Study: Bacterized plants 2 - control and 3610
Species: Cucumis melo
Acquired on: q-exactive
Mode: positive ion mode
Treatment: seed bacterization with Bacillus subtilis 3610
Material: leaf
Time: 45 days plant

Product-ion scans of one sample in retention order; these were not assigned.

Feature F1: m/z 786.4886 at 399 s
611.4315 100; 277.1798 65; 137.0597 51; 643.4557 28;
249.1852 15; 295.1908 13; 231.1751 13; 111.0437 6;
203.1792 5; 147.1174 4; 184.0740 4; 411.2389 4;
81.0702 4; 774.2651 4; 135.1174 4; 137.1327 4;
88.8727 3; 175.1128 3; 107.8435 3

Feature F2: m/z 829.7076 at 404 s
299.1275 100; 829.7069 34; 285.1125 30; 151.0753 21;
563.4100 18; 550.4032 18; 284.1034 14; 297.1120 11;
283.1327 10; 81.0701 6; 281.1186 6; 301.1445 5;
551.4094 5; 269.1162 4; 299.0934 4; 565.4268 4;
287.1270 4; 83.0856 3; 189.0919 3; 97.1012 3;
198.7671 3; 203.1071 3; 139.0835 2; 87.8882 2

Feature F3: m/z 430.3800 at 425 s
165.0912 100; 430.3805 71; 164.0834 42; 205.1227 13;
166.0950 4; 136.0888 3

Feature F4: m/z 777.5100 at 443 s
331.2632 100; 665.5140 27; 387.2898 11; 81.0702 10;
736.5479 7; 430.1115 6; 179.1436 6; 169.0270 6;
120.9326 6; 303.2665 6; 306.7435 5; 273.1300 5

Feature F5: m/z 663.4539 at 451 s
495.2662 100; 439.2032 67; 383.1410 55; 551.3304 51;
327.0776 36; 607.3909 29; 86.9799 2; 191.1680 2;
311.0635 2; 292.2272 2; 354.9960 2; 246.3060 2;
123.0469 2

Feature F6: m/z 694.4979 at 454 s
495.2659 100; 439.2033 70; 607.3913 52; 551.3286 49;
383.1408 39; 663.4538 33; 327.0768 16

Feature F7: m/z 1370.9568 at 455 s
495.2664 100; 663.4538 65; 551.3286 59; 607.3914 53;
439.1998 39; 383.1400 6; 418.6558 6; 1186.1682 5;
516.9708 5; 119.1601 5; 84.0790 4; 80.9534 4
